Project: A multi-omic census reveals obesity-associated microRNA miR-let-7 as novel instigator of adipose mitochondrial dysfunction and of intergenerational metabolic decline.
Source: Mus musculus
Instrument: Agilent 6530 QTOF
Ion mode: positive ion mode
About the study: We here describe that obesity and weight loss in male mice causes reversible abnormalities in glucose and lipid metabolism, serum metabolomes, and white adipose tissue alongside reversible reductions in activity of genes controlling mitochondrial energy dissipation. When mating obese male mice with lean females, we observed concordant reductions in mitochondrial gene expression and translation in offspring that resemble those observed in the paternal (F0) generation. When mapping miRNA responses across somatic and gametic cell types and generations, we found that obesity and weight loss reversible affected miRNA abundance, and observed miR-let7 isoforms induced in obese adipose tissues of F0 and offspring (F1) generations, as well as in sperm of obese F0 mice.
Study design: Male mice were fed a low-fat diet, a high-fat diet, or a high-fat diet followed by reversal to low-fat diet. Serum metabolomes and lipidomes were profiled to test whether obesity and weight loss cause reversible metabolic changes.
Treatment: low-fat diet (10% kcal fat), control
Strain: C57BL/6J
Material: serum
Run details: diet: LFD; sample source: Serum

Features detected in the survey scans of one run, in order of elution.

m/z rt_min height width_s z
114.068 8.03 1.5e3 8 -
438.376 8.03 1.0e3 4 -
480.237 8.03 1.6e3 11 -
417.299 8.03 1.4e3 8 1
276.168 8.04 1.8e3 4 -
722.510 8.04 1.0e3 2 1
659.487 8.04 9.5e2 5 -
167.033 8.06 1.0e3 6 -
634.449 8.06 7.4e2 6 -
399.299 8.06 8.6e2 3 -
944.991 8.07 7.1e2 17 -
383.207 8.08 9.6e2 7 -
468.391 8.09 8.5e2 2 -
273.168 8.09 7.0e2 7 -
216.921 8.09 9.0e2 2 -
861.611 8.10 1.2e3 10 -
383.200 8.10 7.2e2 6 -
900.443 8.10 8.1e2 4 -
341.269 8.11 1.1e3 1 -
509.293 8.11 7.5e2 3 -
983.724 8.11 7.0e2 2 -
447.346 8.11 1.4e3 3 -
457.282 8.13 1.1e3 4 -
399.307 8.13 9.8e2 4 -
997.693 8.13 7.1e2 20 -
480.228 8.13 7.0e2 3 -
634.877 8.14 1.7e3 4 -
685.433 8.14 1.0e3 9 -
341.262 8.14 9.1e2 2 -
422.319 8.14 1.2e3 4 -
974.799 8.15 1.1e3 3 -
136.050 8.15 7.0e2 5 -
509.281 8.15 1.1e3 4 -
486.185 8.15 6.8e2 4 -
498.895 8.16 2.6e3 3 -
770.842 8.16 1.7e3 4 1
485.190 8.16 1.6e3 11 1
243.941 8.16 1.2e3 5 -
1042.785 8.16 8.4e2 5 -
430.909 8.16 3.1e3 3 -
566.884 8.16 2.1e3 6 -
355.278 8.16 1.5e3 10 -
941.694 8.16 8.6e2 3 1
838.831 8.17 1.4e3 4 -
121.138 8.17 1.1e3 5 -
362.923 8.17 3.3e3 4 -
702.855 8.17 1.9e3 4 -
634.870 8.17 1.9e3 4 -
293.167 8.17 1.5e3 3 -
216.922 8.17 1.2e3 3 -
906.816 8.17 1.2e3 5 -
997.681 8.17 1.1e3 3 1
983.709 8.17 8.0e2 2 1
899.433 8.18 2.2e3 6 1
294.936 8.18 1.8e3 5 -
427.244 8.19 1.8e3 4 -
135.002 8.19 1.1e3 7 -
485.184 8.19 1.6e3 5 -
447.898 8.19 1.3e3 3 -
515.884 8.19 1.1e3 2 -
305.155 8.19 8.1e2 2 -
455.304 8.20 1.8e3 12 -
663.449 8.20 9.9e2 5 -
227.123 8.20 2.5e3 9 -
328.916 8.20 1.1e3 2 -
311.927 8.20 1.0e3 3 -
396.902 8.20 8.8e2 1 -
464.889 8.20 8.1e2 2 -
175.952 8.21 2.5e3 2 -
413.893 8.21 1.7e3 2 -
181.946 8.21 1.7e3 3 -
685.427 8.21 1.4e3 4 1
277.918 8.21 2.9e3 1 -
260.931 8.21 2.8e3 2 -
362.896 8.21 2.3e3 1 -
181.950 8.21 1.8e3 2 -
331.091 8.21 1.2e3 3 -
305.152 8.21 8.2e2 1 -
771.481 8.21 8.0e2 6 1
683.424 8.21 7.6e2 7 -
443.307 8.22 3.1e3 13 -
247.884 8.22 1.8e3 2 -
173.076 8.22 9.8e2 3 -
576.400 8.22 7.3e2 4 -
619.424 8.22 1.0e3 5 -
250.904 8.22 7.0e2 2 -
261.127 8.23 2.3e3 5 -
165.924 8.23 1.6e3 1 -
233.911 8.23 1.3e3 2 -
575.404 8.23 1.2e3 3 -
184.888 8.23 6.8e2 2 -
82.944 8.24 2.6e3 1 -
261.130 8.24 2.5e3 2 -
206.891 8.24 1.4e3 1 -
531.383 8.24 1.3e3 4 -
218.918 8.24 2.2e3 2 -
901.413 8.24 1.8e3 2 1
284.907 8.24 1.1e3 2 -
941.696 8.24 6.8e2 9 1
379.110 8.25 3.4e3 2 -
104.106 8.25 1.9e3 5 -
488.867 8.25 1.9e3 2 -
352.894 8.25 1.8e3 2 -
420.882 8.25 1.8e3 2 -
399.302 8.25 1.7e3 7 1
135.001 8.25 1.5e3 1 -
487.353 8.25 1.1e3 4 -
343.129 8.25 3.5e3 2 -
447.096 8.25 2.3e3 2 -
411.112 8.25 2.1e3 2 -
556.858 8.25 1.8e3 2 -
624.839 8.25 1.5e3 1 -
194.117 8.25 1.5e3 4 -
760.809 8.25 1.4e3 2 -
692.827 8.25 1.4e3 2 -
515.083 8.25 1.3e3 2 -
964.775 8.25 9.4e2 2 -
997.684 8.25 8.8e2 2 1
583.069 8.25 8.6e2 1 -
270.975 8.25 8.3e2 4 -
118.122 8.25 7.6e2 3 -
1043.787 8.26 1.0e3 3 -
547.091 8.26 7.5e2 2 -
872.822 8.26 6.8e2 2 -
228.955 8.27 9.6e2 2 -
1042.800 8.27 4.1e3 2 -
363.929 8.27 8.8e2 5 -
215.126 8.28 3.3e3 3 -
446.888 8.28 1.4e3 7 -
860.614 8.28 1.2e3 3 1
1008.807 8.28 9.0e2 1 -
609.283 8.28 8.5e2 2 -
458.274 8.28 8.5e2 2 -
242.925 8.28 3.0e3 9 -
355.154 8.28 1.3e3 2 -
650.850 8.28 1.1e3 7 -
718.839 8.28 1.0e3 7 -
990.778 8.28 7.2e2 3 -
765.073 8.30 1.5e3 3 -
378.901 8.30 1.4e3 7 -
969.036 8.30 7.8e2 2 1
242.927 8.30 3.4e3 4 -
561.110 8.30 3.0e3 4 1
629.099 8.30 2.3e3 4 1
697.085 8.30 2.1e3 4 -
833.060 8.30 1.5e3 3 -
901.047 8.30 1.4e3 3 -
922.798 8.30 1.1e3 6 -
1037.024 8.30 8.6e2 3 -
582.865 8.31 1.1e3 8 -
691.308 8.31 9.7e2 2 -
786.826 8.31 9.1e2 8 -
854.812 8.31 8.4e2 6 -
273.168 8.32 1.3e3 5 -
698.084 8.32 7.1e2 3 -
399.182 8.32 2.2e3 2 -
943.991 8.32 1.3e3 6 -
514.876 8.32 1.2e3 7 -
65.021 8.32 8.0e2 5 -
526.434 8.32 7.0e2 3 -
149.129 8.33 1.5e3 5 -
121.170 8.33 7.8e2 4 -
106.951 8.33 7.6e2 8 -
482.402 8.33 8.8e2 3 -
387.141 8.33 6.8e2 2 -
439.151 8.34 3.2e3 3 -
575.122 8.34 1.8e3 2 -
443.206 8.34 1.5e3 2 -
336.311 8.34 1.5e3 2 -
643.109 8.34 1.1e3 3 -
443.320 8.34 1.1e3 4 -
416.269 8.34 9.0e2 2 -
394.351 8.34 8.1e2 4 -
915.058 8.34 7.2e2 2 -
130.159 8.35 4.1e3 3 -
421.224 8.35 2.7e3 2 -
507.136 8.35 2.4e3 2 1
182.191 8.35 2.4e3 2 -
711.097 8.35 1.1e3 2 -
465.252 8.35 8.0e2 2 -
779.087 8.35 7.9e2 2 -
455.305 8.35 7.6e2 3 -
380.336 8.35 7.3e2 3 -
609.278 8.35 7.2e2 4 -
200.237 8.35 1.7e3 2 -
434.200 8.35 1.5e3 2 -
460.292 8.35 8.9e2 4 -
118.120 8.35 6.7e2 4 -
304.299 8.36 2.7e3 2 -
274.274 8.36 2.1e3 2 -
331.209 8.36 1.4e3 4 1
272.257 8.36 1.2e3 3 -
305.299 8.36 9.4e2 2 -
478.324 8.36 8.4e2 2 -
332.330 8.36 1.9e3 2 -
230.249 8.36 1.8e3 2 -
290.270 8.36 1.1e3 3 -
121.177 8.36 8.3e2 4 -
402.358 8.37 1.0e3 2 1
121.140 8.38 1.8e3 30 -
